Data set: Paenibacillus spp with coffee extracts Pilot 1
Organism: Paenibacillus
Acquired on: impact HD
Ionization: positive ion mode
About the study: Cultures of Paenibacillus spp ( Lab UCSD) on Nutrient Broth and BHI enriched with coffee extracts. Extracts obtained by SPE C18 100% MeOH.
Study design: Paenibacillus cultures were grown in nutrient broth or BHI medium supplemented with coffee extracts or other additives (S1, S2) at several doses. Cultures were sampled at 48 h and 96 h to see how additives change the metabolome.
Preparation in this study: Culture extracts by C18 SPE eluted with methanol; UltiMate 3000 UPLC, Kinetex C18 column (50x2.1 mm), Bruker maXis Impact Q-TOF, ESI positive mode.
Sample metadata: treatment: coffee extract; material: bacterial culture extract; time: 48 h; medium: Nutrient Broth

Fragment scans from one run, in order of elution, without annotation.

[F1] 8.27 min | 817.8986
#mz;RelativeIntensity [%]
158.1310;16.4
233.1585;2.4
389.2388;2.6
467.3032;2.3
496.3267;2.7
685.4370;100.0
686.4401;39.2
687.4445;6.9
758.5135;2.3
779.5276;2.5
779.7777;4.9
780.0364;5.1
780.2716;2.2
780.5292;2.5
783.5288;4.0
792.8721;3.4
793.2053;4.0
793.5415;3.8
798.5488;2.6
802.8857;4.9
803.2227;4.2
805.0388;3.4
805.2946;7.3
805.5493;7.6
805.7938;6.0
816.0505;10.2
816.3041;15.4
817.8978;55.3

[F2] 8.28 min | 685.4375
#mz;RelativeIntensity [%]
685.4368;100.0

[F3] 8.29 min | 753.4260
#mz;RelativeIntensity [%]
88.0811;9.6
685.4369;100.0
686.4395;46.0
687.4439;14.6
688.4454;2.4
749.8510;3.5
750.1873;3.5
750.5055;2.7

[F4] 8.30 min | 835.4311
#mz;RelativeIntensity [%]
173.0569;2.6
685.4373;100.0
686.4402;46.0
687.4431;12.4
783.5370;8.6
783.8729;12.0
784.2099;9.0
784.5450;3.7
802.8872;2.3
803.2222;3.4
803.5541;3.2
804.2269;2.1
812.5565;2.3
816.0439;2.0
816.3005;2.9
816.8037;2.9
817.5593;4.9
817.9023;4.0
818.2287;2.2
831.5629;3.7
831.8984;3.2
832.2375;9.5
832.5735;8.9
832.9067;8.6
833.2430;4.4
833.5754;2.5

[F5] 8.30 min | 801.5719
#mz;RelativeIntensity [%]
313.1908;6.7
389.2431;12.3
438.2797;13.9
447.2862;10.9
467.3090;11.0
496.3280;8.6
525.8476;7.9
554.3738;8.3
554.8649;7.9
583.3941;8.8
612.4088;9.3
737.5084;6.9
757.5153;8.4
779.5176;7.0
783.0288;9.4
783.2778;10.2
783.5384;100.0
783.8749;64.8
784.2066;39.3
784.5422;19.2
784.8794;8.0
795.5409;7.4
798.2148;14.4
798.2859;7.9
798.5450;15.6
798.7808;7.0
798.8933;7.2
799.5096;9.0

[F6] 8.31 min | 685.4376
#mz;RelativeIntensity [%]
685.4371;100.0

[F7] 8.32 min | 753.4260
#mz;RelativeIntensity [%]
88.0812;9.3
685.4364;100.0
686.4407;49.7
687.4455;12.5
688.4420;2.5
749.8505;3.1
750.1859;2.6
750.5092;2.4

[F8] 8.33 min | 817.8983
#mz;RelativeIntensity [%]
158.1316;16.6
186.1039;2.2
467.3047;2.1
685.4367;100.0
686.4400;36.8
687.4423;4.8
779.7718;2.7
780.0199;3.0
780.2819;2.4
793.2039;2.8
793.5386;2.1
794.5343;2.5
802.8868;2.5
803.2278;2.4
805.0424;3.2
805.2946;6.9
805.5470;4.8
805.7910;2.9
816.0492;5.9
816.2971;8.7
817.8965;40.6

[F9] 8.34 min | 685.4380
#mz;RelativeIntensity [%]
685.4380;100.0

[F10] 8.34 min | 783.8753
#mz;RelativeIntensity [%]
116.1155;3.1
118.0962;1.8
122.0698;1.3
124.0603;4.0
371.2263;1.3
409.2588;1.4
496.3130;1.3
505.3316;1.4
551.3270;1.3
737.5061;1.4
739.5062;1.2
743.0009;1.4
743.2483;1.4
743.7496;1.4
746.5062;1.6
768.5153;2.8
768.7687;4.1
769.0177;4.2
769.2711;2.7
769.5125;2.9
769.7663;1.3
779.7817;2.0
780.0304;2.9
780.2740;6.2
780.5219;4.6
781.5023;1.3
781.9250;1.3
783.8744;100.0

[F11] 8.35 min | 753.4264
#mz;RelativeIntensity [%]
88.0816;7.4
685.4376;100.0
686.4409;43.5
687.4434;12.6
688.4500;2.1
750.5154;2.4

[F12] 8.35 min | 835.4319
#mz;RelativeIntensity [%]
685.4373;100.0
686.4403;45.8
687.4446;12.4
688.4485;2.7
783.5457;4.1
783.8770;5.0
784.2144;3.1
803.2267;4.0
803.5607;3.5
817.5619;2.4
817.8979;2.7
831.5693;2.7
831.9012;3.1
832.2350;5.2
832.5743;5.2
832.9048;3.6

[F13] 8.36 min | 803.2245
#mz;RelativeIntensity [%]
117.0633;0.7
175.1117;0.6
389.2453;0.6
409.2617;0.9
409.7632;0.5
438.2802;0.9
447.2882;0.6
467.3025;1.2
467.8082;0.8
496.3282;1.1
496.8329;0.5
525.3512;1.0
554.3698;0.6
554.8758;0.5
583.3950;0.6
612.4095;0.5
737.5109;0.7
758.0219;0.7
769.0197;0.7
783.2835;0.6
783.5435;3.8
783.7795;1.1
783.8778;3.3
784.2084;2.3
784.5461;1.1
784.8902;0.5
795.5427;0.7
803.2243;100.0

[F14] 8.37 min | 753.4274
#mz;RelativeIntensity [%]
88.0819;7.3
685.4389;100.0
686.4428;50.0
687.4457;12.4
750.1804;2.4

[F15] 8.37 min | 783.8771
#mz;RelativeIntensity [%]
116.1176;3.0
117.1206;2.2
118.0954;2.0
122.0715;3.9
124.0606;6.5
233.1572;1.9
409.2614;2.1
554.3636;1.4
583.8923;1.4
607.3951;2.4
738.8460;2.9
743.0055;2.8
743.5020;1.9
746.5211;1.4
758.5230;1.6
764.5292;2.0
768.5137;4.1
768.7789;4.0
769.0204;5.9
769.2806;1.6
769.5365;1.4
770.4986;1.4
780.0264;5.0
780.2750;5.4
780.5222;2.9
780.7748;2.0
781.5027;1.5
783.8759;100.0

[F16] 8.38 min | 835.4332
#mz;RelativeIntensity [%]
685.4388;100.0
686.4426;46.6
687.4443;11.6
783.5449;3.0
783.8749;3.4
803.2241;2.8
803.5606;2.2
803.8968;2.3
831.5665;2.7
831.9067;2.7
832.2411;3.6
832.5717;3.8
832.9136;2.2
833.2409;2.0

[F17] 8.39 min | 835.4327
#mz;RelativeIntensity [%]
685.4380;100.0
686.4420;46.8
687.4439;12.7
783.8751;2.5
794.5410;2.2
803.5574;2.7
803.8892;2.3
817.5655;2.3
831.5669;2.2
832.2380;2.9
832.5751;4.3
832.9092;2.6

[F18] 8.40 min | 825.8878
#mz;RelativeIntensity [%]
685.4361;6.7
686.4426;41.2
687.4456;13.7
783.5433;2.1
802.8885;48.3
803.2231;58.0
803.5570;42.8
803.8909;21.7
804.2263;9.8
804.5620;3.7
805.2899;2.7
805.5373;2.9
805.7979;2.5
821.8984;6.5
822.2365;62.6
822.5704;100.0
822.9047;67.7
823.2394;34.0
823.5723;11.7
823.9114;4.6
824.2413;2.1

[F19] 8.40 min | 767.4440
#mz;RelativeIntensity [%]
102.0992;23.0
685.4387;100.0
686.4427;48.4
687.4454;10.3
688.4503;2.1

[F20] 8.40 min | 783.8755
#mz;RelativeIntensity [%]
116.1169;4.8
117.1218;2.3
118.0966;3.2
122.0692;3.1
124.0617;6.3
186.1038;2.8
389.2525;2.6
409.2576;3.0
467.3044;2.5
607.3934;3.2
612.4188;2.3
641.9388;2.8
663.4592;3.9
747.2520;2.6
758.5234;3.6
768.5187;4.9
768.7672;6.0
769.0136;7.0
769.2748;3.3
769.5112;2.6
780.0244;4.0
780.2726;11.9
780.5209;4.1
780.7864;3.0
781.1848;2.5
781.2735;2.5
782.1328;2.4
783.8746;100.0

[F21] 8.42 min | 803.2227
#mz;RelativeIntensity [%]
117.0662;0.6
157.0803;0.6
186.1034;0.8
380.2373;0.8
389.2462;0.6
409.2639;1.1
429.2786;0.5
438.2820;1.3
438.7844;0.6
447.2874;0.8
467.3024;1.3
496.3268;1.0
496.8316;0.8
505.3292;0.6
525.3497;0.7
554.3683;1.1
563.3773;0.6
583.3893;0.6
583.8866;0.6
670.4562;0.6
679.4619;0.7
728.5009;0.6
783.2805;0.6
783.5335;1.7
783.8748;1.4
784.2062;1.2
784.5420;0.8
803.2221;100.0

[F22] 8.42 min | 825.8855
#mz;RelativeIntensity [%]
685.4382;5.6
686.4398;32.1
687.4431;9.0
688.4469;2.4
802.8876;49.9
803.2206;58.9
803.5569;43.0
803.8915;21.7
804.2272;10.6
804.5602;3.3
805.2897;2.7
805.5379;3.8
805.7900;2.3
821.8949;7.0
822.2341;65.9
822.5692;100.0
822.9036;68.8
823.2378;35.7
823.5716;14.6
823.9062;5.4
824.2390;2.1

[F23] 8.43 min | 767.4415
#mz;RelativeIntensity [%]
102.0989;27.6
685.4359;100.0
686.4396;48.7
687.4452;12.9
764.1970;2.3

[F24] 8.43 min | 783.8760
#mz;RelativeIntensity [%]
105.0387;2.5
116.1156;6.1
118.0952;4.2
122.0694;3.1
124.0604;8.0
240.9495;4.1
525.3472;2.4
607.3871;2.9
663.4557;4.3
739.1683;4.0
739.5229;3.6
743.5125;2.7
744.0131;2.4
746.5157;3.9
746.7450;2.3
747.0031;2.5
758.8559;3.2
768.5104;4.1
768.7700;7.2
769.0189;9.9
769.2646;3.9
769.5123;4.6
769.7695;2.3
780.0232;3.7
780.2781;7.3
780.5232;6.7
780.7791;2.3
783.8752;100.0

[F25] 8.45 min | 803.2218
#mz;RelativeIntensity [%]
117.0642;0.6
186.1067;0.5
380.2422;0.6
389.2475;0.7
409.2596;1.3
438.2802;1.0
438.7825;0.5
447.2888;1.0
467.3032;1.1
496.3284;0.8
496.8260;0.9
505.3318;0.6
525.3527;0.8
525.8438;0.6
554.3664;0.8
563.3751;0.7
583.3923;0.8
583.8883;0.5
641.9401;0.6
758.0127;0.6
783.2762;0.8
783.5392;1.7
783.8760;1.8
784.0298;0.5
784.2123;0.9
795.5460;0.6
803.2217;100.0

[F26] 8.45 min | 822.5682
#mz;RelativeIntensity [%]
158.1313;9.0
685.4372;100.0
686.4397;39.4
687.4422;8.2
802.8868;50.0
803.2208;59.1
803.5554;34.0
803.8894;21.6
804.2267;8.4
804.5637;2.0
805.2879;3.1
805.5463;3.1
805.7921;2.1
806.0439;2.0
818.8964;2.2
819.5482;2.9
819.8016;5.1
820.0516;4.7
820.3016;4.9
820.5428;3.4
822.5687;87.2

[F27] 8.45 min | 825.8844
#mz;RelativeIntensity [%]
685.4370;5.1
686.4393;29.2
687.4448;9.4
688.4401;2.2
802.8871;50.0
803.2221;60.2
803.5554;43.0
803.8906;20.9
804.2247;8.9
804.5607;3.6
805.5429;2.5
805.7953;2.8
821.8972;6.6
822.2338;69.5
822.5682;100.0
822.9038;67.4
823.2378;36.5
823.5726;16.4
823.9038;5.2

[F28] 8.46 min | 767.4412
#mz;RelativeIntensity [%]
102.0989;25.1
685.4381;100.0
686.4407;46.9
687.4447;11.1
688.4423;2.3

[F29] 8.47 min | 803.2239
#mz;RelativeIntensity [%]
117.0639;0.6
175.1137;0.5
380.2401;1.1
389.2455;0.9
409.2607;1.0
438.2811;1.3
447.2884;1.0
467.3039;1.2
467.8078;0.6
496.3268;0.9
525.3505;0.8
525.8517;0.6
554.3712;0.9
554.8683;0.5
583.3914;0.6
612.4133;0.7
641.4357;0.5
679.4642;0.6
783.2833;0.7
783.5398;1.7
783.8777;1.2
784.2129;0.5
795.5502;0.6
803.2236;100.0

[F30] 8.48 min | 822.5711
#mz;RelativeIntensity [%]
158.1314;9.8
685.4380;100.0
686.4427;38.4
687.4447;9.1
802.8875;52.3
803.2226;72.6
803.5580;39.1
803.8923;16.8
804.2268;8.2
804.5646;2.5
805.0395;2.2
805.2957;3.0
805.5488;2.4
805.7938;2.1
818.5636;2.3
818.8998;2.1
819.5594;4.6
819.8037;5.3
820.0555;4.6
820.3065;4.7
820.5534;3.7
822.5715;99.1

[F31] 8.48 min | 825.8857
#mz;RelativeIntensity [%]
685.4398;5.4
686.4410;23.8
687.4449;8.2
802.8878;47.9
803.2227;57.5
803.5565;37.5
803.8906;20.3
804.2249;9.5
804.5613;3.0
805.2960;2.6
805.5437;2.4
821.8963;6.0
822.2351;63.8
822.5705;100.0
822.9041;67.9
823.2397;38.7
823.5729;14.6
823.9059;5.5

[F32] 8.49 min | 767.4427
#mz;RelativeIntensity [%]
101.0420;2.5
102.0990;29.1
103.1023;4.2
685.4372;100.0
686.4414;48.8
687.4427;12.7
703.4473;2.4
764.1923;2.9
764.5246;4.3
765.5293;2.1

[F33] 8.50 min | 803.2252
#mz;RelativeIntensity [%]
117.0664;0.6
186.1051;0.9
351.2150;0.6
389.2444;0.5
409.2601;0.9
438.2851;1.3
438.7840;0.8
447.2895;0.6
467.3051;1.1
496.3260;0.9
496.8309;0.9
505.3345;0.7
525.3510;0.8
525.8507;0.6
554.3703;0.9
583.3893;0.7
641.4413;0.5
670.9628;0.6
679.4606;0.7
737.5087;0.5
757.7640;0.6
769.0254;0.6
783.2859;0.6
783.5345;1.7
783.7774;0.8
783.8749;0.7
795.5493;0.7
803.2244;100.0

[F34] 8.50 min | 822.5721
#mz;RelativeIntensity [%]
158.1322;8.8
438.2827;1.3
496.3244;1.5
685.4394;50.5
686.4440;19.2
687.4474;4.1
802.8913;57.4
803.2240;65.5
803.5604;42.5
803.8938;19.6
804.2294;11.3
804.5661;4.0
805.0450;2.8
805.2923;3.3
805.5457;2.0
805.7974;2.1
806.0424;1.7
808.8006;2.0
818.5707;1.8
818.9050;2.5
819.5560;6.3
819.8052;8.0
820.0579;7.1
820.3102;4.9
820.5563;4.2
820.8022;1.4
822.5728;100.0

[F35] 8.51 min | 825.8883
#mz;RelativeIntensity [%]
685.4463;2.0
686.4426;11.4
687.4435;3.5
802.8897;50.4
803.2244;59.5
803.5588;40.5
803.8940;24.2
804.2275;10.8
804.5612;3.3
805.2956;2.1
805.5497;2.8
805.7943;2.4
821.9030;6.5
822.2369;67.9
822.5722;100.0
822.9070;72.9
823.2401;38.5
823.5764;17.2
823.9101;6.9

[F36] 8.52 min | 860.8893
#mz;RelativeIntensity [%]
802.5463;2.2
802.8907;74.9
803.2241;100.0
803.5577;72.8
803.8927;39.6
804.2325;14.3
804.5649;5.3
805.2954;2.5
810.5527;2.2
819.5545;2.4
819.8110;2.9
820.0609;3.4
822.5728;3.6
822.9085;3.2
836.9136;8.2
837.2452;10.2
837.5859;6.4
840.9170;3.0
841.2443;3.4
841.5822;5.0
841.8248;6.2
841.9257;2.7
842.0766;3.0
842.3264;3.9
842.5641;3.0
845.3246;2.8
845.5797;2.5
856.9252;2.3

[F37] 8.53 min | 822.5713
#mz;RelativeIntensity [%]
158.1324;6.0
175.1103;1.3
409.2633;1.9
447.2948;1.3
685.4402;25.3
686.4440;10.1
687.4478;1.5
779.7786;1.3
802.8886;55.9
803.2249;62.4
803.5577;37.9
803.8944;21.0
804.2278;7.5
804.5585;1.8
805.0437;2.3
805.2943;3.3
805.5491;3.3
805.7967;2.1
818.5601;1.5
818.9067;2.7
819.5524;3.4
819.8055;4.8
820.0565;6.9
820.3060;5.8
820.5574;3.6
820.8051;2.7
821.0329;1.4
822.5720;100.0

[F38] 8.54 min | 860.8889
#mz;RelativeIntensity [%]
802.8891;71.9
803.2236;100.0
803.5597;66.1
803.8937;35.7
804.2244;17.0
804.5621;7.8
819.5503;4.1
819.7998;3.1
820.3035;2.6
820.5554;2.2
822.2314;2.7
822.5734;3.2
822.9076;2.6
836.9138;6.6
837.2501;7.7
837.5775;6.0
837.9099;2.6
840.9109;2.1
841.2407;3.4
841.5805;6.4
841.8170;2.2
841.9245;2.8
842.0625;2.4
842.2532;3.2
842.5918;2.3
857.0842;2.4
857.2651;3.3
857.8002;2.7

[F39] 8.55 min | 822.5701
#mz;RelativeIntensity [%]
158.1321;3.8
409.2582;1.4
496.3282;1.5
685.4367;20.7
686.4410;7.6
687.4416;2.1
783.2832;1.6
783.7725;1.7
802.8889;50.6
803.2231;62.9
803.5579;38.3
803.8925;19.7
804.2266;9.5
804.5599;3.8
805.0372;1.4
805.2858;2.2
805.5402;2.2
805.7958;1.7
818.5649;1.9
818.9028;1.3
819.5558;4.6
819.8027;7.6
820.0555;6.7
820.3054;4.3
820.5557;4.0
820.8023;1.9
821.0299;1.5
822.5703;100.0

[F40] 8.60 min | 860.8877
#mz;RelativeIntensity [%]
802.8888;75.8
803.2241;100.0
803.5580;70.1
803.8931;36.1
804.2271;12.6
804.5612;4.9
819.5521;4.9
819.8052;4.2
820.0543;5.3
820.2994;2.9
822.5728;3.3
822.9080;3.1
836.9128;11.9
837.2480;8.1
837.5829;6.4
837.9156;3.6
840.9094;3.7
841.2449;3.1
841.5826;7.7
841.9163;6.7
842.0696;3.2
842.2525;5.0
842.5818;4.8
856.9260;4.6
857.0790;4.0
857.2651;3.8
857.5887;3.1
857.8052;3.8

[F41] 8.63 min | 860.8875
#mz;RelativeIntensity [%]
802.8899;78.7
803.2231;100.0
803.5570;80.7
803.8959;46.3
804.2300;11.3
804.5633;5.7
812.2240;2.7
812.5558;2.7
819.5553;3.7
819.8060;8.6
820.0594;3.6
820.2990;4.1
822.2393;4.3
822.9007;3.0
836.9147;8.3
837.2472;11.9
837.5804;10.1
837.9180;3.5
841.2438;5.6
841.5778;9.9
841.9214;6.2
842.2503;4.0
842.5732;4.8
845.3242;3.5
856.9222;3.7
857.2701;4.0
857.8067;2.7
858.0511;2.7

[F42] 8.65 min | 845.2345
#mz;RelativeIntensity [%]
685.4400;9.2
802.8871;27.5
803.2217;36.5
803.5576;23.6
803.8952;9.4
804.2318;5.1
805.2927;7.1
821.5616;15.6
821.8977;21.9
822.2365;69.1
822.5715;100.0
822.9041;64.1
823.2418;35.6
823.5705;16.9
830.8149;8.9
831.0597;5.9
831.3063;6.3
841.2487;6.7
841.5822;59.6
841.8174;8.6
841.9198;67.4
842.0633;7.4
842.2542;55.5
842.5840;26.5
842.9237;13.9
843.2510;7.8
843.2990;5.0
843.5489;7.3

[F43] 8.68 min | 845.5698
#mz;RelativeIntensity [%]
685.4342;8.7
802.8897;24.8
803.2225;36.2
803.5581;24.6
803.8904;13.1
804.2278;4.7
821.5641;14.7
821.8963;14.2
822.2360;95.0
822.5708;100.0
822.9061;70.7
823.2388;35.5
823.5749;18.3
823.9066;4.8
830.8091;6.6
831.0651;5.9
831.3092;4.6
841.5852;23.6
841.8214;5.0
841.9188;66.7
842.0642;11.5
842.2517;65.9
842.3210;6.0
842.5853;37.8
842.9238;13.3
843.2901;6.4
843.7961;5.9
845.5789;6.5

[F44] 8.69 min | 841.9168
#mz;RelativeIntensity [%]
783.5410;3.2
794.7849;6.3
797.7823;3.1
802.8843;11.9
803.2241;14.2
803.5602;8.0
803.8956;2.9
805.2936;4.2
805.7814;3.7
808.5455;3.2
817.5646;5.6
817.8956;5.9
818.2355;4.5
819.8163;4.0
821.5628;12.0
821.8995;15.9
822.2361;88.9
822.5719;100.0
822.9060;63.4
823.2385;31.6
823.5704;15.7
823.9083;5.2
830.8129;3.6
837.9155;7.3
838.2598;9.5
838.5762;8.6
838.8132;3.1
841.9169;88.0

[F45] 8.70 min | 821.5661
#mz;RelativeIntensity [%]
158.1315;5.2
467.3035;5.3
467.8065;4.1
496.3216;4.3
525.3474;5.2
554.3726;4.3
685.4387;19.3
686.4422;11.8
783.0194;4.0
783.2788;6.3
783.7722;4.7
802.8870;83.1
803.2220;100.0
803.5567;76.3
803.8915;33.5
804.2238;10.8
804.5609;3.7
805.5385;5.7
805.7889;4.0
809.0438;4.1
817.8996;10.7
818.2352;11.7
818.5611;7.4
819.3087;4.0
819.5550;17.4
819.8043;22.6
820.0529;27.6
821.5638;41.7

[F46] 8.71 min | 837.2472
#mz;RelativeIntensity [%]
685.4394;84.4
686.4401;37.0
687.4388;6.9
794.0409;8.2
794.2872;13.3
794.5389;14.3
794.7833;13.8
795.0320;7.5
802.8846;5.9
803.2180;6.0
803.5619;8.7
812.2255;10.1
812.5505;13.9
812.8886;10.9
813.2248;6.6
817.9039;6.2
819.5545;12.0
819.8005;14.9
820.0558;9.5
820.3011;8.2
820.5482;6.5
834.0618;9.3
834.3121;11.9
834.5706;11.7
834.8129;12.8
835.3126;9.0
835.5379;8.6
837.2466;100.0

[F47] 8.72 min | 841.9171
#mz;RelativeIntensity [%]
525.3500;3.3
783.2788;5.5
794.7914;4.9
795.0409;3.9
802.8879;11.6
803.2227;7.0
803.5565;10.2
803.8870;6.2
805.3005;3.3
805.7902;3.6
809.0477;3.1
817.5574;3.4
817.8962;4.9
818.2260;4.2
819.8011;4.6
820.0491;4.4
821.5650;10.5
821.8992;12.5
822.2343;89.5
822.5698;100.0
822.9026;68.0
823.2378;32.3
823.5744;16.1
823.9117;5.4
837.9130;12.2
838.2498;9.8
838.5802;6.5
841.9158;94.8

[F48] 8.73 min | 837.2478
#mz;RelativeIntensity [%]
409.2577;5.2
685.4361;88.4
686.4371;37.8
687.4433;10.7
794.0391;7.7
794.2872;11.6
794.5367;13.0
794.7915;9.7
795.0348;6.6
802.8849;6.3
803.2164;7.5
803.5510;5.7
812.2195;11.0
812.5588;14.3
812.8902;9.3
813.2203;6.4
817.9058;6.6
819.5560;9.3
819.8038;19.0
820.0569;17.6
820.3036;7.3
822.2307;4.8
822.5684;6.2
834.0709;9.3
834.3103;13.2
834.5699;7.5
834.8156;8.3
837.2442;100.0

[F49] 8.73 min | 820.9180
#mz;RelativeIntensity [%]
158.1330;5.9
409.2569;5.0
438.2801;6.6
467.3033;6.3
525.3478;6.5
525.8506;5.0
583.3917;5.5
685.4362;29.9
686.4398;17.0
776.2722;5.2
783.0333;4.6
783.5268;8.3
802.8868;90.0
803.2232;100.0
803.5580;79.3
803.8902;27.1
804.2228;7.0
805.2930;7.5
805.5461;7.2
805.7979;5.2
808.5538;5.0
808.7873;5.1
809.0492;4.8
817.3021;5.2
817.5646;14.7
817.8999;13.4
818.2288;13.7
818.5598;8.6

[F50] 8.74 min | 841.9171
#mz;RelativeIntensity [%]
409.2640;3.2
438.2768;3.1
467.3037;3.3
783.5323;3.5
794.2855;3.4
794.7835;4.9
795.0327;3.8
798.2860;3.1
802.8873;6.3
803.2207;8.1
803.5533;4.3
803.8857;4.1
817.9024;3.2
818.2308;2.9
818.5688;3.0
819.8160;3.1
821.5677;8.6
821.8992;10.8
822.2348;82.7
822.5702;100.0
822.9043;52.9
823.2368;28.0
823.5694;9.4
823.9000;5.2
837.9146;10.2
838.2512;8.8
838.5733;2.8
841.9174;97.6

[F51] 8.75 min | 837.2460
#mz;RelativeIntensity [%]
115.0481;4.6
173.0592;5.5
685.4354;57.9
686.4421;32.6
687.4488;4.7
794.0366;7.5
794.2812;8.1
794.5396;10.9
794.7931;6.8
802.8873;5.4
803.2166;8.6
812.2161;7.8
812.5486;11.6
812.8899;6.7
817.5690;5.4
819.5511;11.8
819.8063;11.7
820.0584;8.9
820.3058;11.0
820.5549;5.3
821.5552;4.8
834.0605;10.0
834.3155;17.7
834.5673;10.1
834.8173;9.2
835.0549;6.1
835.3153;5.6
837.2484;100.0
